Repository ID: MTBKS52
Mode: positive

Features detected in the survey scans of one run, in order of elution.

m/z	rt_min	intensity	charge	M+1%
690.660	15.53	3.2e1	-	-
138.979	15.53	2.1e1	-	-
608.594	15.53	8.4e1	-	-
618.578	15.53	6.8e1	-	-
572.505	15.53	4.9e1	-	-
539.519	15.53	4.2e1	-	-
143.063	15.53	3.0e1	-	-
456.443	15.53	2.2e1	-	-
744.725	15.53	1.9e1	-	-
712.647	15.53	1.7e1	-	-
510.485	15.54	7.8e1	-	-
512.508	15.54	6.8e1	-	-
660.623	15.54	5.6e1	-	-
674.636	15.54	5.0e1	-	-
243.881	15.54	3.7e1	-	-
680.681	15.54	3.4e1	-	-
533.471	15.54	2.5e1	-	-
101.962	15.54	1.7e1	-	-
646.604	15.55	6.6e1	1	49
630.588	15.55	6.4e1	-	-
494.461	15.55	5.4e1	-	-
561.505	15.55	3.3e1	-	-
457.320	15.55	3.1e1	-	-
625.632	15.55	3.0e1	-	-
542.551	15.55	2.8e1	-	-
103.956	15.55	2.3e1	-	-
685.638	15.55	2.0e1	-	-
482.458	15.56	4.5e1	-	-
643.569	15.56	2.3e1	-	-
494.452	15.57	5.0e1	-	-
546.482	15.57	4.8e1	-	-
525.509	15.57	4.0e1	-	-
639.649	15.57	2.2e1	-	-
602.556	15.58	7.3e1	-	-
662.634	15.58	5.2e1	-	-
506.456	15.58	4.6e1	-	-
692.696	15.58	3.3e1	-	-
486.481	15.58	1.9e1	-	-
705.687	15.58	1.6e1	-	-
582.573	15.58	6.7e1	-	-
598.582	15.58	4.8e1	-	-
226.947	15.58	3.2e1	-	-
694.695	15.58	2.5e1	-	-
502.416	15.59	1.7e1	-	-
577.543	15.60	4.1e1	-	-
223.979	15.60	4.1e1	-	-
145.951	15.60	3.7e1	-	-
663.646	15.60	3.4e1	-	-
143.067	15.60	2.8e1	-	-
652.657	15.61	5.2e1	-	-
528.541	15.61	3.7e1	-	-
661.467	15.61	1.6e1	-	-
488.416	15.61	1.4e1	-	-
563.520	15.62	5.3e1	-	-
589.540	15.62	3.7e1	-	-
569.563	15.62	3.4e1	-	-
547.482	15.62	3.0e1	-	-
597.590	15.62	3.0e1	-	-
110.014	15.62	1.6e1	-	-
510.489	15.63	8.1e1	-	-
593.565	15.63	5.6e1	-	-
484.471	15.63	4.0e1	-	-
143.062	15.63	3.4e1	-	-
542.551	15.63	3.0e1	-	-
646.615	15.64	7.4e1	-	-
624.616	15.64	6.3e1	-	-
676.651	15.64	5.3e1	-	-
591.552	15.64	5.3e1	-	-
621.593	15.64	4.2e1	-	-
765.448	15.64	3.9e1	-	-
642.563	15.64	3.6e1	-	-
223.984	15.64	3.6e1	-	-
665.655	15.64	3.2e1	-	-
717.686	15.64	2.4e1	-	-
643.583	15.64	2.3e1	-	-
512.503	15.64	5.8e1	-	-
553.534	15.64	5.3e1	-	-
544.476	15.64	3.2e1	1	57
651.659	15.64	2.3e1	-	-
556.450	15.64	2.0e1	-	-
265.961	15.64	1.4e1	-	-
549.506	15.65	5.1e1	-	-
583.577	15.65	2.8e1	-	-
573.496	15.65	2.2e1	-	-
706.703	15.65	2.2e1	-	-
486.498	15.65	1.9e1	-	-
596.592	15.66	6.9e1	-	-
534.495	15.66	6.8e1	-	-
619.574	15.66	4.1e1	-	-
226.942	15.66	3.9e1	-	-
547.490	15.66	2.9e1	-	-
158.959	15.66	2.5e1	-	-
306.892	15.66	2.4e1	-	-
703.681	15.66	1.9e1	-	-
608.599	15.67	8.0e1	-	-
610.606	15.67	7.6e1	-	-
662.649	15.67	5.7e1	-	-
609.590	15.67	5.0e1	-	-
614.551	15.67	4.7e1	-	-
537.512	15.67	4.5e1	-	-
686.634	15.67	3.9e1	1	69
518.452	15.67	3.2e1	-	-
478.421	15.67	2.1e1	-	-
604.557	15.68	8.4e1	-	-
568.568	15.68	8.0e1	-	-
582.581	15.68	6.5e1	-	-
644.594	15.68	5.9e1	-	-
572.506	15.68	4.7e1	-	-
561.500	15.68	3.7e1	-	-
385.340	15.68	3.2e1	-	-
607.586	15.69	4.7e1	-	-
633.595	15.69	4.4e1	-	-
680.674	15.69	3.0e1	-	-
689.666	15.69	2.5e1	-	-
384.341	15.69	6.9e1	-	-
567.543	15.69	5.6e1	-	-
535.486	15.69	3.6e1	-	-
629.559	15.69	2.8e1	-	-
497.480	15.69	2.5e1	-	-
114.012	15.69	2.0e1	-	-
748.759	15.69	1.5e1	-	-
384.332	15.70	8.0e1	-	-
670.609	15.70	3.6e1	-	-
507.463	15.70	2.2e1	-	-
726.672	15.70	2.0e1	-	-
663.452	15.70	1.4e1	-	-
526.517	15.71	7.9e1	-	-
644.604	15.71	5.4e1	-	-
595.583	15.71	5.2e1	-	-
586.526	15.71	5.0e1	-	-
506.451	15.71	3.5e1	-	-
587.523	15.71	3.4e1	-	-
670.590	15.71	3.2e1	-	-
705.686	15.71	2.0e1	-	-
184.982	15.72	7.1e1	-	-
605.576	15.72	5.0e1	-	-
494.457	15.72	4.5e1	-	-
521.477	15.72	3.1e1	-	-
677.653	15.72	3.0e1	-	-
165.987	15.72	2.4e1	-	-
573.370	15.72	1.9e1	-	-
141.975	15.73	6.0e1	-	-
600.535	15.73	5.9e1	-	-
551.516	15.73	5.4e1	-	-
623.610	15.73	4.6e1	-	-
647.616	15.73	3.9e1	-	-
513.508	15.73	2.0e1	-	-
464.414	15.73	1.6e1	-	-
565.546	15.74	5.6e1	-	-
496.479	15.74	4.9e1	-	-
480.445	15.74	3.2e1	-	-
504.438	15.74	2.7e1	-	-
632.593	15.75	8.0e1	-	-
662.630	15.75	6.2e1	-	-
630.571	15.75	5.7e1	1	62
645.598	15.75	4.1e1	-	-
544.470	15.75	3.7e1	-	-
575.512	15.75	3.5e1	-	-
716.688	15.75	2.7e1	-	-
513.508	15.75	2.0e1	-	-
632.588	15.75	8.3e1	-	-
616.574	15.75	7.2e1	-	-
567.553	15.75	6.2e1	-	-
666.674	15.75	5.0e1	-	-
637.625	15.75	4.8e1	-	-
558.484	15.75	3.5e1	-	-
559.493	15.75	2.6e1	-	-
627.546	15.75	2.0e1	-	-
516.443	15.75	1.9e1	-	-
393.287	15.75	1.7e1	-	-
596.583	15.76	7.0e1	-	-
547.482	15.76	3.5e1	-	-
734.714	15.76	2.3e1	-	-
422.296	15.76	2.0e1	-	-
593.566	15.77	6.4e1	-	-
672.605	15.77	4.7e1	-	-
226.946	15.77	4.5e1	-	-
702.647	15.77	3.5e1	-	-
500.514	15.77	2.5e1	-	-
560.501	15.78	6.6e1	-	-
494.469	15.78	4.4e1	-	-
617.568	15.78	3.8e1	-	-
728.698	15.78	2.1e1	-	-
499.502	15.78	2.0e1	-	-
683.602	15.78	1.5e1	-	-
605.563	15.79	6.1e1	-	-
569.572	15.79	4.4e1	-	-
631.570	15.79	3.5e1	-	-
700.652	15.79	3.2e1	-	-
158.958	15.79	2.8e1	-	-
143.063	15.79	2.7e1	-	-
450.380	15.79	1.6e1	-	-
454.440	15.79	1.5e1	-	-
588.534	15.80	7.5e1	-	-
512.504	15.80	6.5e1	-	-
581.566	15.80	6.2e1	-	-
621.595	15.80	5.2e1	-	-
658.611	15.80	5.1e1	-	-
642.586	15.80	4.7e1	-	-
521.461	15.80	2.5e1	-	-
